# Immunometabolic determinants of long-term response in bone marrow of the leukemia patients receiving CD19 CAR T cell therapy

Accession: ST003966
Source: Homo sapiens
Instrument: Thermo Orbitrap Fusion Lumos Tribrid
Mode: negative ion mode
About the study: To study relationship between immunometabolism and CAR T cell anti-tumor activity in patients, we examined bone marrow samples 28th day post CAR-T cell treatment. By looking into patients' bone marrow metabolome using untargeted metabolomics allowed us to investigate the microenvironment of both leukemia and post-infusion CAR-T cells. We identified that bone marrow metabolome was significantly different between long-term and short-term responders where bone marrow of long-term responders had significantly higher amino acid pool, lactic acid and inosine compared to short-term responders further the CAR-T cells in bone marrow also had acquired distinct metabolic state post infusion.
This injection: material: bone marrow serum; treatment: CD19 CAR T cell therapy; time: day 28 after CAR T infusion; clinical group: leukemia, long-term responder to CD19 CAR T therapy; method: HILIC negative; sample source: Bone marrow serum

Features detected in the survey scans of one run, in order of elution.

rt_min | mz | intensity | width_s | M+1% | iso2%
7.62 | 280.997 | 1.7e5 | 8 | 14 | -
7.62 | 219.015 | 7.9e4 | 9 | - | -
7.62 | 373.011 | 7.7e4 | 12 | - | -
7.63 | 551.033 | 6.8e5 | 10 | 16 | -
7.63 | 633.037 | 1.9e5 | 10 | - | -
7.63 | 201.020 | 1.1e5 | 6 | - | -
7.63 | 358.995 | 9.1e4 | 8 | - | -
7.63 | 371.045 | 7.1e4 | 19 | - | -
7.63 | 305.039 | 6.7e4 | 5 | - | -
7.66 | 221.951 | 4.1e5 | 3 | - | -
7.66 | 303.954 | 4.0e5 | 3 | - | -
7.66 | 385.958 | 2.0e5 | 3 | - | -
7.66 | 261.029 | 1.3e5 | 4 | - | -
7.66 | 467.961 | 1.3e5 | 3 | - | -
7.67 | 199.969 | 9.2e5 | 3 | 3 | 8
7.68 | 145.050 | 1.4e5 | 3 | - | -
7.68 | 139.111 | 1.0e5 | 5 | - | -
7.68 | 167.033 | 7.6e4 | 3 | - | -
7.69 | 143.991 | 2.3e5 | 12 | - | -
7.69 | 94.981 | 2.3e5 | 14 | - | -
7.69 | 154.996 | 8.7e4 | 18 | - | -
7.69 | 185.057 | 7.0e4 | 4 | - | -
7.72 | 115.051 | 2.2e5 | 4 | - | -
7.72 | 197.054 | 1.7e5 | 4 | - | -
7.74 | 283.080 | 1.9e5 | 31 | - | -
7.76 | 362.982 | 9.9e4 | 19 | - | -
7.82 | 156.991 | 9.7e4 | 64 | - | -
7.82 | 213.017 | 1.4e5 | 15 | - | -
7.84 | 158.939 | 1.7e5 | 51 | - | -
7.85 | 190.016 | 9.0e4 | 3 | - | -
7.85 | 522.953 | 8.8e4 | 12 | - | -
7.85 | 108.012 | 7.4e4 | 3 | - | -
7.85 | 280.979 | 7.2e4 | 19 | - | -
7.85 | 345.016 | 6.9e4 | 18 | - | -
7.86 | 151.040 | 1.8e5 | 114 | - | -
7.86 | 440.949 | 1.5e5 | 12 | 15 | 18
7.87 | 256.961 | 2.6e5 | 14 | - | -
7.87 | 358.946 | 2.2e5 | 11 | - | -
7.87 | 197.963 | 1.6e5 | 12 | - | -
7.87 | 292.892 | 1.6e5 | 11 | - | -
7.87 | 314.928 | 1.5e5 | 12 | - | -
7.87 | 248.960 | 1.4e5 | 18 | - | -
7.87 | 276.943 | 1.3e5 | 11 | - | -
7.87 | 174.002 | 1.0e5 | 16 | - | -
7.87 | 336.964 | 6.9e4 | 11 | - | -
7.88 | 146.966 | 3.9e5 | 12 | - | -
7.88 | 254.961 | 2.5e5 | 15 | - | -
7.90 | 310.902 | 7.2e4 | 9 | 25 | -
7.91 | 232.925 | 6.8e5 | 13 | - | -
7.91 | 208.935 | 1.6e5 | 7 | - | -
7.91 | 233.924 | 1.0e5 | 13 | - | -
7.91 | 250.982 | 9.3e4 | 10 | - | -
7.91 | 236.953 | 8.0e4 | 6 | - | -
7.91 | 210.932 | 7.2e4 | 8 | - | -
7.91 | 292.946 | 7.0e4 | 12 | - | -
7.91 | 196.073 | 2.8e5 | 5 | 10 | -
7.92 | 149.046 | 2.1e5 | 7 | - | -
7.93 | 334.050 | 3.1e5 | 5 | 9 | -
7.93 | 132.067 | 3.0e5 | 4 | - | -
7.93 | 416.053 | 1.9e5 | 6 | - | -
7.93 | 294.057 | 8.6e4 | 5 | - | -
7.93 | 376.060 | 7.9e4 | 5 | - | -
7.94 | 212.054 | 8.9e5 | 4 | 8 | -
7.94 | 131.035 | 4.1e5 | 5 | 6 | -
7.94 | 135.030 | 3.7e5 | 8 | - | -
7.94 | 200.054 | 7.6e4 | 6 | - | -
7.94 | 304.016 | 7.5e4 | 7 | - | -
7.95 | 167.013 | 4.3e5 | 7 | - | -
7.95 | 187.109 | 4.3e5 | 3 | 8 | -
7.95 | 241.081 | 3.5e5 | 4 | 8 | -
7.95 | 302.122 | 2.4e5 | 4 | 9 | -
7.95 | 129.019 | 2.3e5 | 4 | - | -
7.95 | 283.091 | 1.6e5 | 3 | - | -
7.95 | 310.114 | 1.5e5 | 4 | - | -
7.95 | 291.156 | 1.1e5 | 3 | - | -
7.95 | 335.650 | 1.1e5 | 3 | 33 | -
7.95 | 171.047 | 1.0e5 | 5 | 16 | 29
7.95 | 466.129 | 7.7e4 | 5 | - | -
7.96 | 317.021 | 1.1e6 | 4 | 15 | -
7.96 | 121.044 | 1.0e6 | 5 | 5 | -
7.96 | 179.038 | 8.7e5 | 4 | 5 | 3
7.96 | 208.065 | 6.4e5 | 4 | 5 | 4
7.96 | 293.176 | 5.8e5 | 9 | 20 | -
7.96 | 257.000 | 5.3e5 | 4 | 11 | -
7.96 | 101.024 | 3.7e5 | 12 | 10 | -
7.96 | 173.009 | 3.0e5 | 3 | - | -
7.96 | 245.984 | 2.9e5 | 3 | - | -
7.96 | 128.035 | 2.8e5 | 5 | - | -
7.96 | 268.104 | 1.9e5 | 5 | - | -
7.96 | 249.146 | 1.7e5 | 3 | - | -
7.96 | 221.155 | 1.5e5 | 10 | 15 | -
7.96 | 166.984 | 1.4e5 | 6 | - | -
7.96 | 120.017 | 1.3e5 | 5 | - | -
7.96 | 286.000 | 1.2e5 | 7 | - | -
7.96 | 226.075 | 1.2e5 | 4 | - | -
7.96 | 77.055 | 1.0e5 | 5 | - | -
7.96 | 85.029 | 9.4e4 | 4 | - | -
7.96 | 242.176 | 9.3e4 | 36 | - | -
7.96 | 228.085 | 9.2e4 | 4 | - | -
7.96 | 346.048 | 8.8e4 | 4 | - | -
7.96 | 159.030 | 8.7e4 | 7 | - | -
7.96 | 250.075 | 8.1e4 | 3 | - | -
7.96 | 381.224 | 7.7e4 | 3 | - | -
7.96 | 545.231 | 6.8e4 | 3 | - | -
7.96 | 226.039 | 6.6e4 | 3 | - | -
7.96 | 137.028 | 6.6e4 | 5 | - | -
7.97 | 94.981 | 6.7e5 | 8 | - | -
7.97 | 155.002 | 6.6e5 | 16 | - | -
7.97 | 199.070 | 4.5e5 | 5 | 6 | -
7.97 | 117.019 | 3.5e5 | 5 | - | -
7.97 | 179.056 | 2.3e5 | 7 | 8 | -
7.97 | 184.028 | 1.6e5 | 4 | - | -
7.97 | 236.105 | 1.6e5 | 8 | 13 | -
7.97 | 145.062 | 1.4e5 | 7 | - | -
7.97 | 196.062 | 1.0e5 | 6 | - | -
7.97 | 147.066 | 8.7e4 | 8 | - | -
7.97 | 118.051 | 8.1e4 | 7 | - | -
7.98 | 76.970 | 1.4e5 | 7 | - | -
7.98 | 105.019 | 1.1e5 | 7 | - | -
7.98 | 117.001 | 1.0e5 | 5 | - | -
7.98 | 257.984 | 6.8e4 | 5 | - | -
7.98 | 154.947 | 7.4e5 | 13 | - | -
7.98 | 96.976 | 3.1e5 | 23 | - | -
7.98 | 262.006 | 3.0e5 | 5 | - | -
7.98 | 173.957 | 2.7e5 | 13 | 16 | -
7.98 | 252.047 | 2.0e5 | 6 | - | -
7.98 | 266.088 | 1.3e5 | 6 | - | -
7.98 | 156.997 | 1.2e5 | 10 | - | -
7.98 | 286.042 | 7.5e4 | 5 | - | -
7.98 | 213.985 | 6.6e4 | 3 | - | -
7.99 | 221.031 | 3.8e5 | 9 | - | -
7.99 | 167.021 | 3.4e5 | 3 | - | -
7.99 | 283.103 | 2.9e5 | 4 | - | -
7.99 | 232.979 | 2.5e5 | 11 | - | -
7.99 | 174.954 | 2.3e5 | 11 | - | -
7.99 | 405.098 | 1.7e5 | 3 | - | -
7.99 | 178.984 | 1.3e5 | 9 | - | -
7.99 | 291.167 | 1.3e5 | 3 | - | -
7.99 | 197.994 | 1.3e5 | 10 | 12 | -
7.99 | 487.102 | 6.9e4 | 3 | - | -
8.00 | 241.092 | 8.0e5 | 4 | 7 | -
8.00 | 323.095 | 1.2e5 | 4 | - | -
8.01 | 394.144 | 7.9e4 | 3 | - | -
8.02 | 436.165 | 6.6e5 | 2 | 14 | -
8.02 | 365.117 | 4.7e5 | 3 | 10 | -
8.02 | 186.088 | 3.9e5 | 4 | 8 | -
8.02 | 447.120 | 2.2e5 | 3 | 12 | -
8.02 | 215.040 | 1.7e5 | 4 | - | -
8.02 | 112.052 | 1.5e5 | 4 | - | -
8.02 | 198.991 | 1.2e5 | 12 | - | -
8.02 | 341.072 | 1.1e5 | 3 | - | -
8.02 | 269.088 | 1.1e5 | 5 | - | -
8.02 | 518.168 | 1.1e5 | 3 | - | -
8.02 | 589.217 | 8.0e4 | 2 | - | -
8.02 | 529.123 | 7.3e4 | 3 | - | -
8.02 | 226.045 | 7.2e4 | 3 | - | -
8.02 | 265.103 | 7.0e4 | 3 | - | -
8.03 | 294.068 | 3.9e5 | 5 | 8 | -
8.03 | 188.021 | 2.3e5 | 4 | - | -
8.03 | 242.076 | 1.3e5 | 4 | - | -
8.03 | 339.140 | 1.3e5 | 3 | - | -
8.03 | 190.018 | 8.6e4 | 4 | - | -
8.04 | 376.072 | 2.7e5 | 5 | 14 | -
8.04 | 458.075 | 1.1e5 | 5 | - | -
8.06 | 217.030 | 8.2e4 | 11 | - | -
8.06 | 130.062 | 1.3e5 | 4 | - | -
8.07 | 146.966 | 2.8e5 | 7 | - | -
8.07 | 236.953 | 1.5e5 | 7 | - | -
8.07 | 213.017 | 9.0e4 | 10 | - | -
8.07 | 174.002 | 7.1e4 | 9 | - | -
8.08 | 305.023 | 6.6e5 | 6 | 9 | -
8.08 | 387.026 | 3.9e5 | 6 | - | -
8.08 | 194.989 | 2.5e5 | 11 | - | -
8.08 | 276.943 | 1.6e5 | 6 | - | -
8.08 | 116.972 | 1.5e5 | 6 | - | -
8.08 | 469.030 | 1.2e5 | 5 | - | -
8.08 | 197.963 | 8.4e4 | 6 | - | -
8.08 | 248.960 | 7.1e4 | 6 | - | -
8.09 | 127.001 | 1.2e5 | 10 | - | -
8.11 | 254.961 | 3.0e5 | 6 | - | -
8.11 | 358.946 | 2.1e5 | 5 | 14 | 20
8.11 | 314.928 | 1.9e5 | 6 | 16 | 25
8.11 | 336.910 | 1.2e5 | 5 | 17 | -
8.11 | 418.913 | 9.7e4 | 5 | - | -
8.11 | 336.964 | 9.5e4 | 6 | - | -
8.11 | 358.892 | 9.4e4 | 5 | - | -
8.12 | 440.949 | 1.1e5 | 5 | - | -
8.12 | 334.939 | 8.2e4 | 7 | - | -
8.14 | 446.064 | 1.1e5 | 11 | - | -
8.14 | 229.081 | 7.4e4 | 3 | - | -
8.14 | 282.057 | 3.9e5 | 9 | 8 | -
8.14 | 364.060 | 2.5e5 | 10 | - | -
8.14 | 214.033 | 1.0e5 | 10 | - | -
8.14 | 271.102 | 7.1e4 | 5 | - | -
8.15 | 173.093 | 2.3e5 | 4 | - | -
8.15 | 178.007 | 1.1e5 | 9 | - | -
8.15 | 505.101 | 9.1e4 | 6 | - | -
8.16 | 203.029 | 9.0e5 | 7 | 4 | -
8.16 | 400.132 | 6.7e5 | 3 | 12 | -
8.16 | 341.094 | 5.9e5 | 4 | 12 | -
8.16 | 287.010 | 4.0e5 | 4 | - | -
8.16 | 176.010 | 3.3e5 | 9 | - | -
8.16 | 298.114 | 3.1e5 | 5 | 9 | -
8.16 | 482.135 | 2.7e5 | 3 | 20 | -
8.16 | 423.098 | 2.4e5 | 5 | 14 | -
8.16 | 541.172 | 1.6e5 | 3 | 21 | -
8.16 | 458.090 | 7.3e4 | 3 | - | -
8.16 | 564.138 | 7.0e4 | 3 | - | -
8.16 | 254.026 | 6.9e4 | 7 | - | -
8.16 | 214.039 | 6.5e4 | 5 | - | -
8.17 | 119.054 | 8.0e5 | 5 | 14 | -
8.17 | 369.994 | 3.2e5 | 5 | 16 | 11
8.17 | 257.087 | 2.9e5 | 3 | - | -
8.17 | 334.063 | 2.6e5 | 5 | 12 | 7
8.17 | 351.983 | 2.2e5 | 4 | 15 | 10
8.17 | 256.086 | 1.4e5 | 4 | - | -
8.17 | 196.028 | 1.2e5 | 5 | - | -
8.17 | 317.050 | 1.1e5 | 4 | - | -
8.17 | 316.053 | 1.1e5 | 5 | - | -
8.17 | 398.127 | 9.2e4 | 3 | - | -
8.17 | 72.009 | 9.1e4 | 5 | - | -
8.18 | 267.110 | 1.2e5 | 3 | - | -
8.18 | 311.666 | 1.2e5 | 4 | - | -
8.19 | 409.132 | 9.7e4 | 3 | - | -
8.20 | 127.051 | 7.6e5 | 3 | 6 | -
8.20 | 268.091 | 3.7e5 | 3 | 11 | -
8.20 | 350.095 | 9.1e4 | 3 | - | -
8.21 | 209.054 | 2.6e5 | 4 | - | -
8.21 | 291.057 | 7.1e4 | 4 | - | -
8.22 | 165.019 | 3.8e5 | 6 | 8 | -
8.23 | 123.902 | 8.5e4 | 30 | - | -
8.24 | 230.065 | 2.0e5 | 10 | - | -
8.24 | 132.067 | 9.4e4 | 3 | - | -
8.24 | 336.910 | 9.3e4 | 4 | - | -
8.25 | 314.928 | 1.7e5 | 4 | 17 | -
8.26 | 358.946 | 1.6e5 | 4 | - | -
8.26 | 276.943 | 1.3e5 | 4 | - | -
8.26 | 336.964 | 7.5e4 | 5 | - | -
8.28 | 245.043 | 3.5e5 | 3 | 7 | -
8.29 | 215.065 | 1.8e5 | 4 | - | -
8.30 | 196.994 | 9.2e5 | 13 | - | -
8.30 | 154.947 | 8.8e5 | 11 | - | -
8.30 | 116.929 | 5.4e5 | 26 | - | -
8.30 | 305.023 | 4.3e5 | 14 | - | -
8.30 | 173.957 | 3.9e5 | 11 | 12 | -
8.30 | 320.034 | 3.2e5 | 4 | 8 | -
8.30 | 182.032 | 3.1e5 | 14 | 5 | -
8.30 | 247.990 | 3.1e5 | 3 | - | -
8.30 | 303.005 | 2.9e5 | 3 | 15 | -
8.30 | 174.954 | 2.7e5 | 14 | - | -
8.30 | 402.037 | 2.5e5 | 4 | 11 | -
8.30 | 387.026 | 2.4e5 | 13 | 11 | -
8.30 | 311.169 | 2.0e5 | 31 | - | -
8.30 | 252.979 | 1.5e5 | 14 | - | -
8.30 | 221.031 | 1.4e5 | 5 | - | -
8.30 | 171.039 | 1.2e5 | 4 | - | -
8.30 | 178.984 | 8.2e4 | 13 | - | -
8.30 | 77.055 | 7.4e4 | 4 | - | -
8.31 | 156.028 | 9.5e5 | 4 | 5 | -
8.31 | 208.935 | 8.8e5 | 12 | - | -
8.31 | 121.044 | 7.0e5 | 5 | 4 | -
8.31 | 250.982 | 4.1e5 | 11 | - | -
8.31 | 210.931 | 3.5e5 | 12 | - | -
8.31 | 232.979 | 3.2e5 | 11 | - | -
8.31 | 194.906 | 1.9e5 | 20 | - | -
8.31 | 154.966 | 1.7e5 | 4 | - | -
8.31 | 238.031 | 1.6e5 | 4 | - | -
8.31 | 325.184 | 1.5e5 | 31 | 23 | -
8.31 | 242.984 | 1.2e5 | 3 | - | -
8.31 | 293.114 | 1.0e5 | 3 | - | -
8.31 | 328.959 | 1.0e5 | 12 | - | -
8.31 | 197.994 | 8.0e4 | 12 | - | -
8.31 | 484.041 | 7.8e4 | 4 | - | -
8.31 | 268.901 | 7.6e4 | 11 | - | -
8.31 | 272.883 | 7.3e4 | 13 | - | -
8.32 | 256.991 | 1.1e6 | 3 | 5 | 9
8.32 | 101.024 | 9.3e5 | 4 | 6 | -
8.32 | 351.111 | 8.0e5 | 3 | 34 | -
8.32 | 278.973 | 3.4e5 | 3 | - | -
8.32 | 215.033 | 2.9e5 | 13 | - | -
8.32 | 360.976 | 2.1e5 | 3 | - | -
8.32 | 413.006 | 1.5e5 | 4 | - | -
8.32 | 217.030 | 1.0e5 | 12 | - | -
8.32 | 209.934 | 8.8e4 | 12 | - | -
8.32 | 297.153 | 8.2e4 | 18 | - | -
8.32 | 278.000 | 8.2e4 | 14 | - | -
8.33 | 248.999 | 8.4e5 | 4 | 7 | -
8.33 | 166.996 | 4.4e5 | 4 | 5 | -
8.33 | 286.912 | 4.0e5 | 13 | - | -
8.33 | 331.003 | 3.3e5 | 4 | 10 | -
8.33 | 288.909 | 1.7e5 | 14 | - | -
8.33 | 356.982 | 1.4e5 | 3 | - | -
8.33 | 235.954 | 1.2e5 | 12 | - | -
8.33 | 339.200 | 8.4e4 | 29 | 31 | -
8.33 | 308.037 | 7.3e4 | 4 | - | -
8.33 | 286.951 | 9.9e4 | 19 | - | -
8.33 | 415.184 | 8.2e4 | 4 | 20 | -
8.36 | 290.088 | 1.8e5 | 3 | 17 | -
8.37 | 259.130 | 2.1e5 | 3 | - | -
8.37 | 281.112 | 1.5e5 | 3 | - | -
8.38 | 217.003 | 3.2e5 | 16 | - | -
8.38 | 233.924 | 2.2e5 | 26 | - | -
8.38 | 292.946 | 1.6e5 | 14 | - | -
8.38 | 116.972 | 1.1e5 | 13 | - | -
8.38 | 262.990 | 1.1e5 | 16 | - | -
8.39 | 256.961 | 4.3e5 | 14 | - | -
8.39 | 292.892 | 3.7e5 | 15 | - | -
8.39 | 254.961 | 3.6e5 | 7 | - | -
8.39 | 314.928 | 2.6e5 | 6 | 20 | 22
8.39 | 234.921 | 2.0e5 | 24 | - | -
8.39 | 310.902 | 1.9e5 | 7 | - | -
8.39 | 236.953 | 1.4e5 | 15 | - | -
8.39 | 336.964 | 1.2e5 | 6 | - | -
8.39 | 334.939 | 9.9e4 | 7 | 22 | -
8.39 | 418.913 | 9.0e4 | 6 | 25 | -
8.39 | 396.931 | 8.9e4 | 6 | - | -
8.39 | 358.892 | 8.8e4 | 6 | 20 | -
8.39 | 440.949 | 8.5e4 | 7 | - | -
8.39 | 370.869 | 8.3e4 | 7 | - | -
8.39 | 258.958 | 7.0e4 | 7 | - | -
8.39 | 257.961 | 6.6e4 | 14 | - | -
8.40 | 358.946 | 2.1e5 | 7 | 16 | 20
8.40 | 276.943 | 2.0e5 | 7 | - | -
8.40 | 374.895 | 8.8e4 | 5 | - | -
8.40 | 293.891 | 7.2e4 | 8 | - | -
8.41 | 98.972 | 9.3e4 | 16 | - | -
8.41 | 254.907 | 7.6e4 | 6 | - | -
8.41 | 189.088 | 2.4e5 | 3 | - | -
8.41 | 336.910 | 1.4e5 | 6 | 15 | -
8.42 | 234.976 | 3.4e5 | 9 | - | -
8.42 | 301.081 | 8.9e4 | 3 | - | -
8.42 | 232.026 | 8.0e4 | 3 | - | -
8.42 | 279.099 | 7.2e4 | 3 | - | -
8.43 | 260.040 | 1.2e5 | 2 | - | -
8.43 | 246.042 | 8.9e4 | 2 | - | -
8.43 | 177.040 | 8.4e4 | 4 | - | -
8.43 | 224.023 | 7.0e4 | 4 | - | -
8.44 | 195.089 | 6.2e5 | 3 | 9 | -
8.44 | 238.058 | 1.4e5 | 3 | - | -
8.44 | 210.969 | 6.5e4 | 9 | - | -
8.45 | 319.027 | 9.4e5 | 2 | 11 | -
8.45 | 395.116 | 3.2e5 | 2 | - | -
8.45 | 309.068 | 3.1e5 | 2 | - | -
8.45 | 164.039 | 2.8e5 | 3 | - | -
8.45 | 150.023 | 1.8e5 | 5 | - | -
8.45 | 230.039 | 1.7e5 | 2 | - | -
8.45 | 286.102 | 9.9e4 | 2 | - | -
8.45 | 398.120 | 8.1e4 | 2 | - | -
8.45 | 167.044 | 7.3e4 | 2 | - | -
8.45 | 318.074 | 6.9e4 | 2 | - | -
8.45 | 257.076 | 6.6e4 | 2 | - | -
8.46 | 363.140 | 1.3e5 | 2 | - | -
8.46 | 175.025 | 8.6e4 | 3 | - | -
8.47 | 135.030 | 1.1e5 | 13 | - | -
8.48 | 195.045 | 1.1e6 | 3 | 6 | 2
8.48 | 291.131 | 1.0e6 | 3 | 10 | -
8.48 | 146.059 | 7.9e5 | 4 | 4 | -
8.48 | 117.019 | 6.9e5 | 6 | 5 | -
8.48 | 109.041 | 4.9e5 | 4 | 5 | -
8.48 | 195.051 | 4.9e5 | 26 | - | -
8.48 | 101.072 | 4.6e5 | 3 | - | -
8.48 | 296.995 | 3.2e5 | 4 | 12 | -
8.48 | 314.021 | 2.9e5 | 4 | 16 | -
8.48 | 374.042 | 2.8e5 | 4 | 18 | -
8.48 | 131.035 | 2.0e5 | 16 | - | -
8.48 | 570.217 | 1.8e5 | 4 | 23 | -
8.48 | 84.045 | 1.7e5 | 4 | - | -
8.48 | 171.066 | 1.6e5 | 4 | - | -
8.48 | 125.036 | 1.3e5 | 3 | - | -
8.48 | 111.009 | 1.2e5 | 3 | - | -
8.48 | 82.030 | 1.1e5 | 4 | - | -
8.48 | 173.009 | 1.0e5 | 4 | - | -
8.48 | 144.823 | 9.1e4 | 4 | - | -
8.48 | 77.055 | 8.7e4 | 5 | - | -
8.48 | 493.120 | 7.2e4 | 4 | - | -
8.49 | 114.028 | 8.0e4 | 4 | - | -
8.50 | 121.044 | 7.9e5 | 8 | 4 | -
8.50 | 161.009 | 2.7e5 | 3 | - | -
8.50 | 329.087 | 1.8e5 | 5 | - | -
8.50 | 74.036 | 8.6e4 | 3 | - | -
8.50 | 475.147 | 6.8e4 | 4 | - | -
8.51 | 371.072 | 1.9e5 | 4 | - | -
8.51 | 162.015 | 1.9e5 | 3 | - | -
8.51 | 649.217 | 1.8e5 | 3 | 22 | -
8.51 | 205.017 | 1.0e5 | 5 | - | -
8.51 | 245.114 | 7.6e4 | 3 | - | -
8.51 | 265.021 | 7.1e4 | 6 | - | -
8.51 | 539.124 | 7.0e4 | 3 | - | -
8.52 | 319.027 | 9.0e5 | 3 | 10 | 6
8.52 | 395.116 | 3.3e5 | 3 | 14 | -
8.52 | 203.020 | 2.7e5 | 7 | - | -
8.52 | 309.068 | 1.4e5 | 2 | - | -
8.52 | 397.004 | 8.8e4 | 4 | - | -
8.52 | 167.044 | 7.3e4 | 6 | - | -
8.53 | 440.138 | 4.8e5 | 3 | 13 | -
8.53 | 293.114 | 1.9e5 | 3 | - | -
8.53 | 230.039 | 1.9e5 | 4 | - | -
8.53 | 188.104 | 1.5e5 | 3 | - | -
8.53 | 378.994 | 7.4e4 | 6 | - | -
8.53 | 608.190 | 7.1e4 | 2 | - | -
